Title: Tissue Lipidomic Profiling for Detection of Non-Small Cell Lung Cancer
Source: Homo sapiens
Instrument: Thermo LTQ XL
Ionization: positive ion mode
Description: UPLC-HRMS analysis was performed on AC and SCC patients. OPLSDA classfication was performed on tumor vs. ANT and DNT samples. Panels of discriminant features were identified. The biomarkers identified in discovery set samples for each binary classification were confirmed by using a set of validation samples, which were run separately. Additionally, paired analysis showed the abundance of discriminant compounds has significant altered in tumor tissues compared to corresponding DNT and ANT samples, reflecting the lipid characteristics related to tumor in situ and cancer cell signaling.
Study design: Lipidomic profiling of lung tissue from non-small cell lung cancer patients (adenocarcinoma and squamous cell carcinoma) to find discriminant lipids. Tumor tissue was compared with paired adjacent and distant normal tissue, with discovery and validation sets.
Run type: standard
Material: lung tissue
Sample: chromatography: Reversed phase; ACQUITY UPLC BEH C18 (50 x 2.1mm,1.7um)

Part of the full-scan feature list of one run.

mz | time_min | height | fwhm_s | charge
300.2017 | 13.37 | 2.1e5 | 19 | -
503.4422 | 13.37 | 1.8e5 | 22 | -
409.3117 | 13.37 | 1.7e5 | 16 | -
121.1181 | 13.37 | 1.6e5 | 48 | -
101.5810 | 13.37 | 1.5e5 | 18 | -
448.3035 | 13.37 | 1.3e5 | 135 | -
183.1016 | 13.39 | 1.3e5 | 10 | -
289.0205 | 13.41 | 2.5e5 | 202 | -
371.3153 | 13.41 | 2.3e5 | 24 | -
227.0702 | 13.43 | 3.7e5 | 174 | -
425.3046 | 13.43 | 2.6e5 | 15 | -
727.5648 | 13.43 | 2.6e5 | 10 | -
300.2898 | 13.43 | 1.9e5 | 26 | -
116.1073 | 13.43 | 1.5e5 | 12 | -
494.3526 | 13.43 | 1.5e5 | 7 | -
441.2977 | 13.45 | 2.4e5 | 30 | -
251.1432 | 13.45 | 2.3e5 | 20 | -
727.4650 | 13.45 | 2.1e5 | 31 | -
162.0705 | 13.45 | 2.1e5 | 21 | -
312.3259 | 13.45 | 2.1e5 | 26 | -
111.0557 | 13.45 | 2.1e5 | 103 | -
150.0267 | 13.45 | 2.0e5 | 34 | -
848.2712 | 13.45 | 1.8e5 | 41 | -
386.3991 | 13.46 | 2.1e5 | 20 | -
429.2403 | 13.46 | 1.7e5 | 13 | -
414.4304 | 13.50 | 3.7e5 | 26 | -
648.6287 | 13.50 | 3.5e5 | 14 | -
710.5175 | 13.50 | 2.5e5 | 41 | -
489.3982 | 13.50 | 2.2e5 | 19 | -
732.6305 | 13.50 | 1.9e5 | 27 | -
119.0898 | 13.50 | 1.4e5 | 8 | -
718.6322 | 13.52 | 3.4e5 | 13 | -
626.2142 | 13.52 | 2.3e5 | 6 | -
730.5463 | 13.52 | 2.2e5 | 14 | -
550.6284 | 13.54 | 3.6e5 | 32 | -
1188.0331 | 13.54 | 2.4e5 | 14 | -
209.0964 | 13.54 | 2.2e5 | 141 | -
774.2523 | 13.54 | 2.1e5 | 16 | -
799.7640 | 13.54 | 2.1e5 | 12 | -
277.0498 | 13.54 | 1.9e5 | 8 | -
331.3400 | 13.54 | 1.6e5 | 18 | -
589.4804 | 13.54 | 1.5e5 | 18 | -
383.3307 | 13.56 | 3.8e5 | 20 | -
566.5702 | 13.56 | 2.8e5 | 22 | -
602.5140 | 13.56 | 2.4e5 | 25 | -
447.3460 | 13.56 | 2.3e5 | 19 | -
547.4915 | 13.56 | 2.2e5 | 28 | -
356.3158 | 13.56 | 2.1e5 | 58 | -
209.1536 | 13.56 | 2.1e5 | 38 | -
788.5869 | 13.56 | 2.1e5 | 22 | -
429.3401 | 13.56 | 1.8e5 | 12 | -
449.1178 | 13.56 | 1.6e5 | 18 | -
399.0713 | 13.56 | 1.5e5 | 12 | -
814.6026 | 13.58 | 3.7e5 | 11 | 1
823.5108 | 13.58 | 3.4e5 | 13 | -
556.5302 | 13.58 | 3.2e5 | 34 | -
658.5252 | 13.58 | 3.1e5 | 9 | -
615.4960 | 13.58 | 2.8e5 | 41 | -
741.6365 | 13.58 | 2.6e5 | 47 | -
528.4988 | 13.58 | 2.5e5 | 28 | -
339.2895 | 13.58 | 2.3e5 | 16 | -
538.5389 | 13.58 | 2.1e5 | 18 | -
684.5763 | 13.58 | 2.0e5 | 11 | -
633.5067 | 13.58 | 2.0e5 | 15 | -
227.2117 | 13.58 | 1.8e5 | 27 | -
447.3961 | 13.58 | 1.8e5 | 19 | -
387.1076 | 13.58 | 1.5e5 | 12 | -
776.5374 | 13.58 | 1.4e5 | 6 | -
611.1848 | 13.60 | 3.1e5 | 48 | -
1046.7932 | 13.60 | 3.1e5 | 27 | 1
681.6121 | 13.60 | 2.5e5 | 26 | -
1189.0369 | 13.60 | 2.5e5 | 12 | -
607.3915 | 13.60 | 2.1e5 | 8 | -
645.5425 | 13.62 | 2.7e5 | 19 | -
1002.8666 | 13.62 | 2.4e5 | 7 | -
451.3223 | 13.62 | 2.2e5 | 28 | -
571.1430 | 13.62 | 2.1e5 | 215 | -
450.0829 | 13.62 | 1.9e5 | 21 | -
227.1834 | 13.62 | 1.8e5 | 11 | -
293.9895 | 13.62 | 1.6e5 | 9 | -
119.0858 | 13.62 | 1.4e5 | 12 | -
197.0372 | 13.64 | 2.6e5 | 54 | -
172.2059 | 13.64 | 1.6e5 | 12 | -
121.1266 | 13.66 | 2.2e5 | 7 | -
138.0913 | 13.66 | 2.0e5 | 6 | -
724.5351 | 13.68 | 2.5e5 | 46 | -
661.5385 | 13.68 | 2.0e5 | 18 | -
286.2376 | 13.68 | 1.8e5 | 112 | -
758.5909 | 13.70 | 3.3e5 | 41 | -
734.5918 | 13.70 | 3.1e5 | 46 | -
751.5594 | 13.70 | 2.3e5 | 52 | -
691.5984 | 13.70 | 2.0e5 | 35 | -
163.0978 | 13.70 | 1.9e5 | 34 | -
685.5486 | 13.70 | 1.8e5 | 31 | -
476.3067 | 13.70 | 1.8e5 | 13 | -
187.1077 | 13.70 | 1.7e5 | 21 | -
717.6112 | 13.70 | 1.5e5 | 7 | -
754.6179 | 13.72 | 1.8e5 | 31 | -
495.3323 | 13.72 | 1.7e5 | 17 | -
781.6372 | 13.74 | 2.9e5 | 32 | -
654.6398 | 13.74 | 1.8e5 | 7 | -
676.6216 | 13.74 | 1.4e5 | 8 | -
536.1656 | 13.76 | 3.0e5 | 78 | -
644.5950 | 13.76 | 2.9e5 | 12 | -
512.5039 | 13.76 | 2.7e5 | 35 | -
504.3198 | 13.76 | 2.4e5 | 24 | -
182.9852 | 13.76 | 2.3e5 | 40 | -
802.5974 | 13.76 | 2.2e5 | 15 | -
683.6297 | 13.76 | 2.1e5 | 18 | -
1070.7812 | 13.76 | 2.0e5 | 17 | -
694.6171 | 13.76 | 1.8e5 | 18 | -
311.1642 | 13.76 | 1.6e5 | 9 | -
702.6365 | 13.78 | 3.6e5 | 14 | -
710.5925 | 13.78 | 3.2e5 | 32 | -
711.5960 | 13.78 | 2.4e5 | 22 | -
652.5698 | 13.78 | 2.3e5 | 28 | -
662.6444 | 13.78 | 2.0e5 | 10 | -
139.9879 | 13.78 | 1.9e5 | 52 | -
678.5858 | 13.78 | 1.8e5 | 9 | -
473.2650 | 13.78 | 1.7e5 | 9 | -
444.3991 | 13.80 | 2.2e5 | 26 | -
724.5108 | 13.80 | 2.1e5 | 13 | -
777.5470 | 13.80 | 2.0e5 | 13 | -
622.6132 | 13.80 | 1.9e5 | 12 | -
181.1434 | 13.80 | 1.7e5 | 12 | -
626.2351 | 13.80 | 1.7e5 | 12 | -
706.6319 | 13.84 | 3.4e5 | 13 | -
707.6311 | 13.84 | 3.2e5 | 31 | -
685.6532 | 13.84 | 2.2e5 | 8 | -
512.4160 | 13.84 | 1.6e5 | 13 | -
158.0965 | 13.84 | 1.3e5 | 9 | -
625.2368 | 13.86 | 2.6e5 | 49 | -
789.6695 | 13.86 | 2.6e5 | 25 | -
540.5351 | 13.86 | 2.5e5 | 40 | -
559.5177 | 13.86 | 2.5e5 | 21 | -
305.2686 | 13.86 | 2.4e5 | 109 | -
374.3029 | 13.86 | 2.2e5 | 112 | -
674.6056 | 13.86 | 2.1e5 | 9 | -
669.5536 | 13.86 | 2.0e5 | 21 | -
298.2436 | 13.86 | 1.9e5 | 28 | -
922.2895 | 13.86 | 1.8e5 | 23 | -
173.0921 | 13.86 | 1.5e5 | 17 | -
203.0525 | 13.86 | 1.5e5 | 9 | -
724.6635 | 13.88 | 3.8e5 | 41 | -
774.6231 | 13.88 | 3.5e5 | 30 | -
867.5142 | 13.88 | 3.5e5 | 23 | 1
246.1013 | 13.88 | 3.0e5 | 97 | -
612.1826 | 13.88 | 2.1e5 | 38 | -
584.5613 | 13.88 | 2.0e5 | 12 | -
216.1595 | 13.88 | 2.0e5 | 90 | -
206.0458 | 13.88 | 2.0e5 | 17 | -
292.1276 | 13.88 | 1.6e5 | 14 | -
814.6514 | 13.90 | 3.0e5 | 56 | -
750.6238 | 13.90 | 2.6e5 | 33 | -
293.9896 | 13.90 | 2.1e5 | 41 | -
141.1638 | 13.90 | 1.9e5 | 102 | -
679.5975 | 13.92 | 2.5e5 | 35 | -
773.6257 | 13.92 | 2.2e5 | 11 | -
658.4109 | 13.92 | 2.2e5 | 32 | -
195.1591 | 13.92 | 1.6e5 | 11 | -
322.3187 | 13.92 | 1.4e5 | 28 | -
215.1255 | 13.94 | 2.1e5 | 28 | -
577.4805 | 13.94 | 2.1e5 | 9 | -
768.6685 | 13.94 | 1.7e5 | 7 | -
271.3187 | 13.94 | 1.3e5 | 7 | -
624.6285 | 13.96 | 2.8e5 | 49 | -
548.8480 | 13.96 | 2.4e5 | 59 | -
121.1181 | 13.96 | 2.1e5 | 37 | -
819.5955 | 13.96 | 2.0e5 | 30 | -
923.2907 | 13.96 | 1.9e5 | 24 | -
262.9978 | 13.96 | 1.3e5 | 12 | -
624.2361 | 13.98 | 3.8e5 | 52 | -
1072.3265 | 13.98 | 3.2e5 | 6 | -
646.6111 | 13.98 | 2.4e5 | 8 | -
369.3510 | 13.98 | 1.6e5 | 14 | -
162.1488 | 13.98 | 1.5e5 | 13 | -
237.0913 | 13.98 | 1.4e5 | 11 | -
449.1176 | 14.00 | 1.8e5 | 17 | -
289.2736 | 14.00 | 1.8e5 | 12 | -
332.3310 | 14.00 | 1.7e5 | 12 | -
331.3401 | 14.00 | 1.7e5 | 14 | -
495.5691 | 14.00 | 1.6e5 | 7 | -
167.1067 | 14.00 | 1.4e5 | 13 | -
163.1229 | 14.00 | 1.4e5 | 12 | -
121.0399 | 14.01 | 2.0e5 | 26 | -
300.2018 | 14.01 | 1.5e5 | 8 | -
759.2219 | 14.04 | 3.7e5 | 61 | -
214.0417 | 14.04 | 2.1e5 | 159 | -
207.0725 | 14.04 | 2.0e5 | 25 | -
172.2059 | 14.04 | 1.8e5 | 14 | -
761.2205 | 14.04 | 1.5e5 | 32 | -
593.5027 | 14.05 | 2.3e5 | 39 | -
706.6702 | 14.07 | 3.3e5 | 11 | 1
666.6391 | 14.07 | 2.3e5 | 7 | -
184.0638 | 14.07 | 2.1e5 | 39 | -
636.6291 | 14.07 | 2.0e5 | 6 | -
209.1536 | 14.07 | 1.8e5 | 15 | -
690.5799 | 14.09 | 2.6e5 | 14 | -
744.5921 | 14.09 | 2.6e5 | 20 | -
767.1775 | 14.09 | 1.8e5 | 12 | -
